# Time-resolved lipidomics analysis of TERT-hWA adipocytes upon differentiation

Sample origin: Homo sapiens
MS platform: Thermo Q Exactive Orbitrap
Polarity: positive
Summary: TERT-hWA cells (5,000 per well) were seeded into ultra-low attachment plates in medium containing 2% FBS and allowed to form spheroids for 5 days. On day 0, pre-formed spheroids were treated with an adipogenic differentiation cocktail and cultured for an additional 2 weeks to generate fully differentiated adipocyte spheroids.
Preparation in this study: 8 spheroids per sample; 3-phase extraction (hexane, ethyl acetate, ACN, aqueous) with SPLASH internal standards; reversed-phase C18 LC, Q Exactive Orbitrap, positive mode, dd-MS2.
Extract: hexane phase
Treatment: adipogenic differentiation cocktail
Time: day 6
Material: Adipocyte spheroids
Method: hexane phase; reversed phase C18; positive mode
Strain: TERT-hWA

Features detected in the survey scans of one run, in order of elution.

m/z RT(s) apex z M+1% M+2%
612.1641 421 2.1e5 - - -
479.3538 421 1.1e5 - - -
614.1618 421 8.9e4 - - -
689.4977 421 2.7e4 - - -
613.1645 424 1.4e5 - - -
445.3318 424 1.2e5 1 29 -
467.3141 424 8.9e4 - - -
1187.6816 424 6.1e4 - - -
380.2798 424 3.2e4 - - -
304.2122 424 2.7e4 - - -
483.2886 424 2.7e4 - - -
687.4154 426 1.7e5 - - -
541.2959 426 9.0e4 - - -
448.4003 426 4.9e4 - - -
291.8717 426 3.8e4 - - -
276.2172 426 3.8e4 - - -
1159.6859 429 1.4e5 1 69 -
420.4053 429 1.2e5 - - -
1138.7565 429 9.1e4 1 85 -
1143.7121 429 5.7e4 - - -
901.6527 429 5.5e4 - - -
272.2224 429 4.5e4 - - -
371.1014 429 3.5e4 - - -
258.2067 429 3.5e4 - - -
492.8845 429 3.3e4 - - -
317.8857 429 2.7e4 - - -
432.3265 432 2.5e5 - - -
564.3672 432 6.7e4 - - -
536.8033 432 5.6e4 - - -
414.3129 432 3.6e4 - - -
271.2269 432 2.8e4 - - -
468.8157 435 6.3e4 - - -
294.2640 435 3.2e4 - - -
529.3873 435 3.0e4 - - -
640.8316 435 2.8e4 - - -
510.3561 437 2.5e5 1 39 -
492.4427 437 1.2e5 1 34 -
447.3734 437 9.1e4 - - -
594.3954 437 5.3e4 - - -
439.3583 437 5.0e4 - - -
256.8508 437 4.3e4 - - -
615.4878 437 3.8e4 - - -
272.1494 437 3.5e4 - - -
887.6372 437 3.5e4 - - -
281.1652 437 2.9e4 - - -
859.6062 440 1.9e5 1 50 21
931.6432 440 1.7e5 1 52 -
447.3798 440 1.3e5 - - -
447.3220 440 1.2e5 - - -
469.3020 440 9.1e4 - - -
469.3644 440 7.7e4 - - -
289.1799 440 7.6e4 - - -
549.3366 440 6.1e4 - - -
447.3058 440 5.3e4 - - -
747.4821 440 4.3e4 - - -
350.8223 440 3.5e4 - - -
429.2617 440 2.8e4 - - -
366.3732 443 2.4e5 - - -
694.4597 443 1.8e5 - - -
666.4287 443 1.4e5 - - -
492.3677 443 1.3e5 - - -
368.8832 443 1.1e5 - - -
376.3786 443 9.3e4 - - -
604.7907 443 6.2e4 - - -
537.3173 443 5.9e4 - - -
534.4159 443 5.4e4 - - -
359.3520 443 4.5e4 - - -
608.4149 443 4.5e4 - - -
349.2375 443 4.4e4 - - -
672.7782 443 4.0e4 - - -
550.4743 443 3.6e4 - - -
420.2900 445 1.9e5 - - -
404.4100 445 3.8e4 - - -
459.3476 445 3.4e4 - - -
459.2537 448 1.4e5 - - -
402.8249 448 7.5e4 - - -
276.8787 448 5.9e4 - - -
373.1397 448 4.4e4 - - -
630.8056 448 3.4e4 - - -
421.3103 451 2.6e5 - - -
317.3052 451 3.0e4 - - -
444.4054 453 2.2e5 1 28 -
427.3794 453 1.4e5 - - -
422.2907 453 3.8e4 - - -
696.4757 456 6.7e4 - - -
606.7878 456 4.3e4 - - -
572.8480 456 4.0e4 - - -
452.3372 456 3.3e4 - - -
280.0970 456 3.2e4 - - -
400.9037 456 2.7e4 - - -
699.7960 456 2.5e4 - - -
307.1905 459 2.2e5 - - -
649.4022 459 2.1e5 - - -
340.3576 459 1.9e5 - - -
492.4352 459 7.8e4 - - -
493.3703 459 6.9e4 - - -
911.7168 459 5.2e4 - - -
603.4241 459 4.5e4 - - -
554.1767 459 4.2e4 - - -
636.5772 459 3.4e4 - - -
360.8511 459 3.2e4 - - -
305.2525 459 3.2e4 - - -
702.5367 459 3.2e4 - - -
287.1545 459 3.0e4 - - -
456.4050 459 2.8e4 - - -
278.2692 459 2.7e4 - - -
742.7625 459 2.6e4 - - -
929.6847 461 2.5e5 1 57 21
562.4838 461 8.0e4 1 38 -
893.6862 461 6.7e4 - - -
282.2281 461 4.1e4 - - -
709.8260 461 3.8e4 - - -
492.8850 461 3.3e4 - - -
498.8283 461 3.1e4 - - -
640.8335 461 2.9e4 - - -
302.2328 461 2.9e4 - - -
274.1649 461 2.8e4 - - -
563.3701 461 2.6e4 - - -
283.1755 461 2.5e4 - - -
294.2279 461 2.3e4 - - -
426.3134 464 2.2e5 - - -
544.4370 464 1.1e5 - - -
261.2428 464 4.2e4 - - -
393.2877 464 4.0e4 - - -
442.3901 464 3.9e4 - - -
321.2058 464 2.8e4 - - -
463.3195 467 1.2e5 1 33 -
524.3726 467 2.8e4 - - -
280.2485 467 2.7e4 - - -
450.3221 469 3.1e4 - - -
328.2486 469 2.5e4 - - -
496.3797 472 1.0e5 - - -
352.3579 472 6.5e4 - - -
448.4367 472 5.7e4 - - -
448.2747 475 1.1e5 - - -
410.3187 475 8.8e4 - - -
356.3529 475 2.6e4 - - -
283.9734 475 2.5e4 - - -
461.3067 477 1.7e5 1 35 -
558.3590 477 1.6e5 - - -
535.2831 477 1.1e5 - - -
429.8440 477 3.3e4 - - -
389.3466 477 2.8e4 - - -
648.1947 480 6.2e4 - - -
698.7928 480 2.7e4 - - -
257.0999 480 2.5e4 - - -
850.2525 483 2.5e5 1 74 62
521.3824 483 1.9e5 1 31 -
592.5520 483 4.2e4 - - -
375.0671 483 2.8e4 - - -
398.8904 483 2.7e4 - - -
304.2124 483 2.3e4 - - -
722.4918 485 2.2e5 1 48 -
544.4582 485 1.8e5 1 34 -
571.3791 485 1.1e5 1 45 -
537.3565 485 8.4e4 - - -
462.1474 485 4.2e4 - - -
405.3347 485 2.9e4 - - -
330.2641 485 2.4e4 - - -
319.2245 485 2.4e4 - - -
294.2644 485 2.4e4 - - -
393.3396 488 1.0e5 - - -
295.2121 488 3.1e4 - - -
490.3934 491 2.3e5 1 29 -
467.3175 491 2.2e5 1 25 -
686.1833 491 1.7e5 1 62 44
754.5053 491 7.7e4 - - -
445.3354 491 5.5e4 - - -
483.2916 491 4.0e4 - - -
414.8680 491 2.7e4 - - -
654.2481 493 7.9e4 1 58 -
371.1017 493 2.7e4 - - -
436.4002 493 2.4e4 - - -
497.3613 496 1.9e5 1 31 -
436.8710 496 7.0e4 - - -
513.3365 496 4.2e4 - - -
350.8225 496 2.5e4 - - -
475.3792 499 1.9e5 1 33 -
585.3583 499 1.1e5 1 56 -
578.3742 499 5.0e4 - - -
291.8719 499 2.9e4 - - -
316.2487 499 2.6e4 - - -
368.2651 499 2.4e4 - - -
513.3013 502 2.0e5 1 36 -
558.3591 502 1.3e5 - - -
535.2829 502 1.2e5 - - -
592.4373 504 2.3e5 1 43 -
569.3636 504 2.0e5 1 39 -
332.3316 504 7.9e4 - - -
489.8769 504 2.4e4 - - -
284.2225 504 2.4e4 - - -
569.3857 507 1.8e5 1 34 -
564.4302 507 1.1e5 - - -
724.5077 507 1.0e5 1 54 -
592.4616 507 6.6e4 - - -
679.4495 507 4.9e4 - - -
272.9448 507 4.6e4 - - -
392.7962 507 2.6e4 - - -
328.2485 507 2.5e4 - - -
362.2166 507 2.2e4 - - -
696.4755 510 4.2e4 - - -
391.1077 510 2.7e4 - - -
460.7839 510 2.6e4 - - -
461.3062 512 9.7e4 - - -
548.5258 512 7.1e4 - - -
277.2164 512 5.0e4 - - -
422.2908 512 2.7e4 - - -
283.1756 512 2.5e4 - - -
722.5283 515 1.7e5 - - -
677.4704 515 1.2e5 1 51 -
280.2485 515 2.2e4 - - -
394.4049 518 8.5e4 - - -
602.4218 518 5.3e4 - - -
630.4532 518 5.3e4 - - -
404.4105 518 4.8e4 - - -
368.3892 518 4.1e4 - - -
256.8509 518 3.7e4 - - -
541.4513 518 2.8e4 - - -
1194.8206 521 2.4e5 1 89 38
608.4686 521 2.3e5 1 39 -
506.4005 521 1.8e5 1 32 -
450.3220 523 3.0e4 - - -
353.9014 523 2.2e4 - - -
609.3962 526 1.1e5 - - -
654.4546 526 5.9e4 - - -
481.4738 526 5.2e4 - - -
511.3771 526 4.9e4 - - -
489.3951 526 4.1e4 - - -
526.5322 526 2.9e4 - - -
313.2356 526 2.6e4 - - -
383.3314 529 6.4e4 - - -
319.2847 529 2.8e4 - - -
422.3423 532 2.0e5 1 32 -
662.4793 532 1.0e5 - - -
690.5105 532 7.9e4 - - -
631.4738 532 6.8e4 - - -
676.5311 532 4.0e4 - - -
557.4461 532 2.6e4 - - -
480.1587 532 2.4e4 - - -
499.2899 534 4.7e4 - - -
409.2723 534 3.3e4 - - -
494.3349 534 3.2e4 - - -
698.7919 534 2.4e4 - - -
777.8132 534 2.3e4 - - -
754.5055 537 1.9e5 1 56 -
782.5372 537 1.6e5 1 54 -
733.4476 537 9.4e4 - - -
778.5056 537 7.9e4 - - -
497.2590 537 3.6e4 - - -
719.8552 537 2.7e4 - - -
492.8855 537 2.5e4 - - -
366.2643 537 2.4e4 - - -
281.1653 540 2.9e4 - - -
810.7503 540 2.2e4 - - -
265.1804 540 2.0e4 - - -
700.4947 542 9.4e4 - - -
431.2386 542 2.4e4 - - -
924.2718 545 1.7e5 1 93 88
729.4505 545 7.1e4 - - -
352.1032 545 2.8e4 - - -
265.1429 545 2.3e4 - - -
607.3922 548 1.6e5 - - -
624.4188 548 1.4e5 1 44 -
629.3734 548 1.2e5 - - -
604.4009 548 9.2e4 - - -
337.2353 548 3.0e4 - - -
362.7596 548 2.6e4 - - -
504.4996 551 7.3e4 - - -
284.2225 551 2.7e4 - - -
436.4002 551 2.3e4 - - -
614.4578 553 2.4e5 1 42 -
631.4972 553 2.1e5 1 40 -
570.4037 553 1.3e5 - - -
713.4573 553 9.1e4 1 55 -
261.1101 553 5.6e4 - - -
274.1648 553 3.1e4 - - -
554.4790 556 1.9e5 1 34 -
575.4088 556 8.7e4 - - -
346.3472 556 5.1e4 - - -
533.4179 556 3.0e4 - - -
544.4583 559 1.9e5 1 41 -
602.4214 559 1.2e5 - - -
760.2018 559 1.1e5 - - -
572.4889 559 9.8e4 - - -
644.4681 559 9.6e4 - - -
761.2024 559 8.8e4 1 78 -
658.4834 559 8.8e4 1 65 -
578.3741 559 5.8e4 - - -
565.3878 559 4.0e4 - - -
610.4088 562 2.3e5 - - -
672.4999 562 1.7e5 - - -
710.4917 562 1.6e5 1 48 -
305.1361 562 9.9e4 - - -
640.5884 562 7.0e4 1 51 -
503.4102 562 4.7e4 - - -
563.8222 562 4.4e4 - - -
548.4686 562 3.8e4 - - -
283.2261 562 3.2e4 - - -
381.3414 562 3.0e4 - - -
271.1528 562 2.9e4 - - -
476.9064 562 2.9e4 - - -
702.5375 562 2.6e4 - - -
573.8506 564 6.4e4 - - -
728.2670 564 4.1e4 - - -
525.3930 564 3.8e4 - - -
313.1622 564 3.1e4 - - -
313.2354 564 2.8e4 - - -
400.2333 564 2.8e4 - - -
552.7898 564 2.5e4 - - -
507.3480 567 1.2e5 - - -
393.2875 567 3.1e4 - - -
287.1547 567 2.7e4 - - -
581.3973 569 6.6e4 - - -
281.1654 569 3.4e4 - - -
259.1234 569 2.9e4 - - -
282.8351 572 2.6e4 - - -
629.3713 572 2.5e4 - - -
307.8572 575 2.2e4 - - -
257.1000 577 2.8e4 - - -
541.4510 577 2.8e4 - - -
906.8270 577 2.4e4 - - -
265.1805 577 2.1e4 - - -
255.0590 580 2.2e5 - - -
290.1964 580 3.2e4 - - -
375.0669 580 2.7e4 - - -
368.2648 580 2.7e4 - - -
351.0997 583 1.2e5 - - -
383.3315 583 4.1e4 - - -
271.0331 585 7.6e4 - - -
281.1733 585 5.0e4 - - -
497.2590 585 3.2e4 - - -
253.1426 585 2.5e4 - - -
651.8675 588 4.2e4 - - -
536.5050 588 3.8e4 - - -
371.8851 588 3.2e4 - - -
361.8564 588 2.1e4 - - -
525.3013 591 1.3e5 - - -
555.3821 591 6.2e4 - - -
385.3473 591 5.2e4 - - -
316.2487 591 3.1e4 - - -
557.4462 591 2.9e4 - - -
434.7812 591 2.7e4 - - -
539.4082 593 2.0e5 1 38 -
317.1154 593 9.2e4 - - -
447.3805 593 3.3e4 - - -
480.1586 593 2.9e4 - - -
319.2847 593 2.6e4 - - -
517.4263 596 1.8e5 1 36 -
562.4842 596 1.8e5 1 35 -
580.4948 596 1.1e5 - - -
360.3630 596 6.7e4 - - -
251.0005 596 4.4e4 - - -
255.1957 596 4.3e4 - - -
348.9906 596 4.0e4 - - -
251.1639 596 3.7e4 - - -
432.2815 596 3.1e4 - - -
349.0606 596 2.9e4 - - -
472.4373 596 2.9e4 - - -
337.2351 596 2.7e4 - - -
692.4817 599 1.2e5 - - -
302.1448 599 1.0e5 - - -
647.4235 599 8.9e4 1 46 -
336.1291 599 6.2e4 - - -
460.4733 599 5.5e4 - - -
482.2885 599 4.1e4 - - -
408.3110 599 3.6e4 - - -
964.7863 599 2.5e4 - - -
293.2102 599 2.4e4 - - -
338.3422 599 2.4e4 - - -
470.2465 599 2.4e4 - - -
558.3588 602 2.6e5 1 46 -
998.2905 602 1.5e5 1 85 74
615.4295 602 7.1e4 - - -
661.4807 602 6.3e4 - - -
422.2904 602 3.8e4 - - -
260.1941 602 2.9e4 - - -
770.8520 604 7.1e4 - - -
520.4387 604 4.4e4 - - -
421.8892 604 3.1e4 - - -
288.9557 604 3.0e4 - - -
283.1756 604 2.9e4 - - -
313.2355 604 2.8e4 - - -
292.8638 604 2.7e4 - - -
567.8926 604 2.6e4 - - -
322.2956 604 2.6e4 - - -
713.5336 607 7.5e4 - - -
708.5785 607 7.0e4 - - -
684.8039 607 5.5e4 - - -
350.9876 607 3.8e4 - - -
777.8137 607 3.6e4 - - -
742.7628 607 3.0e4 - - -
582.8631 607 2.7e4 - - -
688.5219 607 2.7e4 - - -
283.9732 607 2.6e4 - - -
808.5522 610 2.5e5 1 65 22
836.5834 610 1.6e5 1 58 -
569.3999 610 6.8e4 - - -
519.4397 610 5.5e4 - - -
318.1913 610 4.1e4 - - -
385.2354 610 3.7e4 - - -
